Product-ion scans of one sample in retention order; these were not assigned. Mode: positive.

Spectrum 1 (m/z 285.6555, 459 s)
strong (>30%): 104.1053 110.1055 118.0344 127.1522 130.9984 149.0039 158.0167 172.9526 184.0712 190.9646 201.0516 210.9743 217.1978 221.1456 228.9700 244.9310 252.1042 256.8705 257.0297 266.2841 276.1262 277.1526
medium (5-30%): 118.9214

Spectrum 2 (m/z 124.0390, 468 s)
strong (>30%): 124.0396 124.0867
medium (5-30%): 123.0543 123.0944
weak (<5%): 124.0058

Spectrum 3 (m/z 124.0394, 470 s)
strong (>30%): 124.0392
weak (<5%): 114.9597

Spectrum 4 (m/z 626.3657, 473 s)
strong (>30%): 286.0689 626.3619
medium (5-30%): 86.0603 104.1096 122.0644 134.0210 155.0156 170.0804 211.0402 234.9729 242.2816 243.0315 292.3004 317.2036 339.2270 399.7350 414.7886 418.7411 432.1678 457.1972 484.1846 534.3178 536.3339 541.6973 556.2477 564.3824 623.2640 624.3353

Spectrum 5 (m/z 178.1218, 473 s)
strong (>30%): 178.1240
medium (5-30%): 119.0482 133.0636 154.8954
weak (<5%): 150.0914

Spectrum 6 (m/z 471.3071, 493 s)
strong (>30%): 155.0107 173.0197 229.0450 469.2939 471.3091
medium (5-30%): 75.0465 83.0882 98.9845 137.1346 139.0218 221.2305 230.0440 297.2819 299.2944 395.2232 395.2551 468.3316
weak (<5%): 85.1075 111.1153 149.1382 151.1376 327.2979 342.6904 397.2610 431.2379 449.2349 453.2925 469.2403

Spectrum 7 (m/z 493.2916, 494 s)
strong (>30%): 491.2721
medium (5-30%): 155.0104 176.9912 195.0007 313.2799 331.2847 339.2871 475.2850 491.3468 493.2913
weak (<5%): 81.0723 119.0765 121.1045 133.1057 158.9804 178.1523 191.0507 239.2429 247.0598 249.1904 293.2579 307.1721 341.1918 353.3011 399.2112 451.2755 474.3419 491.2133

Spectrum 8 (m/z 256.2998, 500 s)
strong (>30%): 256.3004
medium (5-30%): 107.8876 126.0351 144.0489 149.0105 172.9601 185.1182 186.0715 186.1093 195.0282 222.0799 224.0429 225.1149 236.1234 253.1166
weak (<5%): 143.0193 183.9109

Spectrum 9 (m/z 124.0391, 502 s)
strong (>30%): 124.0400
weak (<5%): 122.0255

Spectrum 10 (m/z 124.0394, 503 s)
strong (>30%): 124.0399
medium (5-30%): 84.0469

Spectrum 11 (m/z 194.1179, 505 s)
strong (>30%): 135.0418 194.1205
medium (5-30%): 109.9586 139.0738 148.9893 149.0144 170.9523
weak (<5%): 169.9535

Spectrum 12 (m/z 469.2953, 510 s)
strong (>30%): 155.0116 229.0468 469.2905
medium (5-30%): 98.9878 111.1122 154.9815 173.0260 233.1825 243.0971 268.1084 269.2226 282.1602 287.0404 310.1270 311.0215 319.1774 327.6852 332.1870 339.1664 341.6985 365.2754 385.1818 395.2588 399.7450 409.3382 429.7696 433.2422 449.3929

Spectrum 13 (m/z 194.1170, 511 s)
strong (>30%): 135.0452 194.1150
medium (5-30%): 105.0724 192.1240

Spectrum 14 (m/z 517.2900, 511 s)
strong (>30%): 517.2910
medium (5-30%): 136.9288 176.9917 184.0727 195.0036 251.0277 506.8747 514.3663 515.2628 515.3271
weak (<5%): 157.0980 159.0788 166.1675 250.9963 252.0331 307.1219 338.2067 339.2893 459.2727 459.4301 463.1801 479.3381 483.3797 499.3180 501.3668 508.2730 514.2657 515.7039

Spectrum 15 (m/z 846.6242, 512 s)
strong (>30%): 487.2762 546.3529
medium (5-30%): 104.1069 341.3046 488.2830 547.3566 548.2993 548.3594
weak (<5%): 146.9827 199.1883 307.1632 314.1500 339.2359 342.3138 345.2350 443.2622 461.2600 486.2854 487.2214 489.2922 519.3009 524.3792 526.8535 546.0644 546.2665 698.9321 808.0063 808.0520

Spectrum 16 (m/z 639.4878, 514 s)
strong (>30%): 339.2198 357.2305 639.4856
medium (5-30%): 321.2069 337.1744 340.2192 345.2306 358.2338 359.2412 375.2397
weak (<5%): 90.0319 118.0829 119.0439 241.0510 323.2592 343.2183 376.2480 399.2686 417.2293 431.7905 441.1889 477.2156 488.7462 519.2759 538.5981 549.2693 606.5646 614.0098

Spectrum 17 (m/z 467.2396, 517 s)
strong (>30%): 467.2386
medium (5-30%): 99.9922 135.0802 154.9900 155.0119 168.0372 175.0742 189.1686 217.0790 221.1141 229.0545 246.1164 270.9215 312.1906 324.7480 339.2219 339.2483 354.2824 357.1583 357.2389 380.2241 386.2256 395.2529 431.2658 436.2419 438.1578 461.6500 465.1457

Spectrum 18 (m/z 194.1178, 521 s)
strong (>30%): 194.1157
medium (5-30%): 97.0637 120.0773 135.0437 144.9721 149.0136 151.0442 157.0079 177.0132
weak (<5%): 79.0571 115.0366 134.9773 162.0437 179.9943

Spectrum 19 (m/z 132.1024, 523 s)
strong (>30%): 86.0979 132.1008
weak (<5%): 112.0272

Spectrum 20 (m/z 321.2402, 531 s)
strong (>30%): 321.2368
medium (5-30%): 95.0884 159.0136 167.0289 190.0158 211.0991 220.9590 264.2356 278.1476 282.3201 308.1752 319.2256
weak (<5%): 139.1505 220.9951 223.2745 234.1533 237.0931 275.2002 288.3212 300.0881

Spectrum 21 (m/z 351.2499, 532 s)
strong (>30%): 351.2481
medium (5-30%): 119.0839 121.0995 171.0405 181.1432 184.0703 198.0466 222.1260 227.1288 285.8373 287.8409 295.8894 306.8930 309.1375 312.2001 316.9068 322.2246 325.1489 331.1861 336.1448 338.1410 343.2162 348.7461 349.1854 349.2668 349.3134
weak (<5%): 326.8521 331.1119

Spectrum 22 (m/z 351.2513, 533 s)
strong (>30%): 351.2541
medium (5-30%): 97.1021 113.1299 131.0030 138.0901 141.1646 149.0127 154.0750 159.0010 167.0244 210.1449 223.1364 249.1152 261.2119 275.0580 292.1725 293.1737 302.7722 303.0731 308.8892 311.2730 326.1960 331.2979 331.6812 341.3081 348.2402 349.1861 349.2183

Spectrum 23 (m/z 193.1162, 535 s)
strong (>30%): 110.0944 135.0468 137.9626 148.0771 149.0087 151.9416 152.9465 168.9509 175.1114 177.9812
medium (5-30%): 149.9298

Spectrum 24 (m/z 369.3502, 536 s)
strong (>30%): 85.1042 88.0789 95.0893 101.0241 105.0664 113.1360 121.1016 121.9512 133.1000 137.1359 139.1147 147.1099 190.0489 191.1440 197.0826 201.1627 207.1681 243.2129 257.1972 276.1095 289.2043 292.0971 318.7037 326.1499 330.7293 348.2424 367.2886 367.3362

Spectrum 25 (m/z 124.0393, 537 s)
strong (>30%): 124.0375
medium (5-30%): 84.0582

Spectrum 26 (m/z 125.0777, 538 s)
strong (>30%): 84.9597 116.9710

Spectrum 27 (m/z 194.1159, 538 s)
strong (>30%): 135.0441 194.1189
medium (5-30%): 119.0089 168.9418 177.0070 177.1081 190.9645
weak (<5%): 133.0131 177.0625

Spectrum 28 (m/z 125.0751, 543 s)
strong (>30%): 84.9622 85.0420 116.9712

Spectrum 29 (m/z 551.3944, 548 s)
strong (>30%): 337.2044 374.2576 374.7549
medium (5-30%): 75.0399 117.0719 131.0034 167.0220 197.1206 206.1199 243.1464 338.2110 375.2585 375.7578 511.0013 549.4167 551.3923
weak (<5%): 97.1043 123.0834 133.9711 153.1318 161.0963 179.1055 215.0631 217.1243 250.1308 290.1581 355.2126 548.9966

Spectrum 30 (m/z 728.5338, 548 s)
strong (>30%): 374.2609 377.2654
medium (5-30%): 337.2072 374.7629 378.2693 551.4012 551.9059
weak (<5%): 84.0467 149.0136 155.0123 158.0872 187.9293 239.0918 243.1468 243.1720 243.2120 263.2409 309.2054 319.2011 337.0874 375.7646 377.2042 380.2646 493.2082 551.8102 593.8677 645.4622 657.6522

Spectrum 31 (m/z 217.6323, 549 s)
strong (>30%): 130.9999 149.0125 197.1217 206.1254
medium (5-30%): 86.9762 90.9789 91.0514 95.0876 98.9754 100.9939 125.0949 134.9953 149.1285 161.1279 163.1473 165.1293 167.0227 176.9999 177.1673 179.0812 183.1204 183.1817 192.1189 194.9805 204.1328 207.1305 213.0045 213.0829

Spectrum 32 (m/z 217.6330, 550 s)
strong (>30%): 197.1190 206.1247
medium (5-30%): 81.0717 101.9207 107.0881 131.0007 137.1338 149.0101 150.0183 167.0230 177.0070 195.2345 207.1249 215.1254 216.0911
weak (<5%): 95.0783 96.0902 119.0920 127.0597 147.1138 148.9827 149.1150 151.9429 153.9350 163.1491 194.8656 198.1203 201.8145

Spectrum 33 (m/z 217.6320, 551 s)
strong (>30%): 149.0120 197.1190 206.1247
medium (5-30%): 95.0882 123.1206 131.0034 133.1003 153.1272 161.1307 167.0217
weak (<5%): 79.0564 81.0707 83.0766 83.0889 92.0575 93.0710 108.0852 109.0998 118.9639 119.0902 121.0997 125.0979 130.9638 149.1324 173.0091 200.9133 215.1347 216.1174

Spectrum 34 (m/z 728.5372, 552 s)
strong (>30%): 374.2586 377.2663
medium (5-30%): 337.2042 374.7606 375.2588 378.2710 551.3962 551.8982 552.4002
weak (<5%): 131.0012 149.0113 197.1209 206.1211 243.1454 263.2374 319.1939 320.1981 337.2720 338.2051 355.2097 375.7537 376.2576 379.2731 393.2309 395.2743 552.9022

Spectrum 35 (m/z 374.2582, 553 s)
strong (>30%): 337.2033 374.2582
medium (5-30%): 81.0717 95.0869 131.0020 149.0117 167.0229 197.1189 206.1259 263.2373 319.1939
weak (<5%): 97.1021 113.0949 123.1163 148.8804 161.1340 165.1657 175.1447 220.2210 223.0501 243.1441 245.2261 319.1667 320.1952 337.2740 338.2108 342.2082 355.2149

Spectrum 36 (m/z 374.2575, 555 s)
strong (>30%): 337.2037 374.2597
medium (5-30%): 81.0710 131.0011 149.0103 167.0210 245.2257 263.2337 319.1888 338.2052 355.2151
weak (<5%): 93.0699 95.0885 121.1023 123.1202 163.1490 175.1491 197.1213 206.1265 223.0455 322.1938 323.1858 335.1859 338.2776 341.1899 356.2236 363.2245 372.2745

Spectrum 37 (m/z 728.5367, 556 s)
strong (>30%): 374.2568 377.2652
medium (5-30%): 337.2034 374.7570 378.2690 551.3962 551.9001 552.3997
weak (<5%): 131.0016 197.1228 206.1183 243.1446 263.2413 319.1949 337.2747 338.2007 374.6714 375.2631 377.1952 379.2711 393.2254 551.6815 552.9000

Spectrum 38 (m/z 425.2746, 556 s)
strong (>30%): 248.1424 374.2585
medium (5-30%): 95.0859 98.1040 117.0261 126.0337 127.0384 131.0040 131.0485 167.0119 177.1597 195.1371 197.1169 206.0900 248.0844 248.1143 285.0891 295.0839 301.2106 337.2119 341.2244 357.2370 374.7561 375.7622 378.3597 405.3359 417.2136 423.3463

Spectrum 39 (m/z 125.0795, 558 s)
strong (>30%): 83.0643 84.0430 84.9619 96.0515 106.0284 118.9706

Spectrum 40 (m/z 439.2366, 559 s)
strong (>30%): 337.2045 338.2051 393.2329
medium (5-30%): 82.9459 83.0529 85.0312 124.9875 139.0426 141.9908 143.0512 160.1220 165.1723 229.1898 245.1413 249.1034 261.1515 269.0872 319.1878 320.2145 325.2112 335.1858 339.2173 355.2130 365.2453 374.2388 394.2355 437.1827 439.2365

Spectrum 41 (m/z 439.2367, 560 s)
strong (>30%): 319.1975 337.2028 338.2113 393.2274
medium (5-30%): 82.9444 109.1065 117.0710 189.1618 201.1206 239.1065 239.1513 252.1353 266.2834 325.1768 339.2167 341.1907 374.2635 375.3803 384.3070 393.9829 394.2368 395.2530 396.3604 408.1569 421.3472 423.3674 437.2456 439.2378

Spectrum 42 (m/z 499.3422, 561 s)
strong (>30%): 98.9844 155.0099 173.0209 229.0466 497.3165 499.3430
medium (5-30%): 75.0469 83.0842 97.1027 111.1183 116.9889 136.9991 149.0982 152.0190 174.0963 229.0071 321.2682 323.2690 345.2315 362.7721 377.1468 377.2754 407.3183 423.2766 425.3064 439.2555 443.2484 444.2568

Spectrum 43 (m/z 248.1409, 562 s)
strong (>30%): 206.1037 248.1429
medium (5-30%): 95.0877 124.0873 126.0330 130.9968 134.0112 135.0354 135.9805 149.0107 161.0677 164.1146 164.9848 165.1119 166.9806 167.0220 172.0790 182.9967 189.1115 190.0411 195.0370 195.0626 196.0945 197.1184 203.1413 208.1068 228.0162 239.1560

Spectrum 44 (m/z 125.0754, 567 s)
strong (>30%): 83.0589 84.9604 116.9722

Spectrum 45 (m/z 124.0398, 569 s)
strong (>30%): 124.0399
medium (5-30%): 113.9638

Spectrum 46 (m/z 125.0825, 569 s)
strong (>30%): 81.9402 84.9621 85.0740 102.9700

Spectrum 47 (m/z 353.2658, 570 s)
strong (>30%): 353.2655
medium (5-30%): 82.0746 90.9790 112.0311 116.0207 124.0337 127.1476 135.0751 141.1095 149.0115 151.0115 164.9849 184.0769 216.9165 223.0521 232.1467 239.0201 245.1494 245.2085 274.1405 285.1671 317.2839 331.8804 337.2904 339.2876 341.1901 351.2346 351.2601

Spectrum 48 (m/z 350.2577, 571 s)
strong (>30%): 112.0299 223.0487 231.1448 331.2141 350.2618
medium (5-30%): 95.0859 103.0252 126.0309 131.0011 149.0149 167.0234 185.0323 208.9400 209.0676 225.0564 227.0441 248.8993 294.1740 311.1470 313.2015 313.2487 327.1740 327.7615 328.2537 332.1973 333.2166 335.2108 348.2599

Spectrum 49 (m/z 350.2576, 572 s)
strong (>30%): 149.0111 313.2077 350.2568
medium (5-30%): 112.0317 129.0528 131.0902 167.0207 171.0123 181.0565 193.1227 199.0015 209.1445 212.1362 231.1382 235.1511 240.2275 285.1701 292.9776 308.1025 313.2675 315.0751 327.7493 331.2154 332.2182 335.2895 344.1797 348.2410 348.3463

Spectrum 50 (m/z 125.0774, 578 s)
strong (>30%): 84.0457 125.0736
medium (5-30%): 80.0502 115.9638 118.9723

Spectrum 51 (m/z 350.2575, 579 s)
strong (>30%): 350.2571
medium (5-30%): 95.0846 112.0289 112.1206 112.9925 137.1301 167.0267 169.0128 223.0494 231.1454 239.2350 240.2423 245.0590 269.1482 313.2010 313.2707 315.2834 327.1705 329.1652 331.2110 332.2204 348.2516 348.3325
weak (<5%): 119.0844 132.9989 149.0136 199.0451 296.1903

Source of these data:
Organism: Mus musculus
MS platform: maXis
Preparation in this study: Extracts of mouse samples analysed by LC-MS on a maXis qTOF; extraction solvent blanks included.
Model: STAM
Genotype: Iga knockout
Dataset: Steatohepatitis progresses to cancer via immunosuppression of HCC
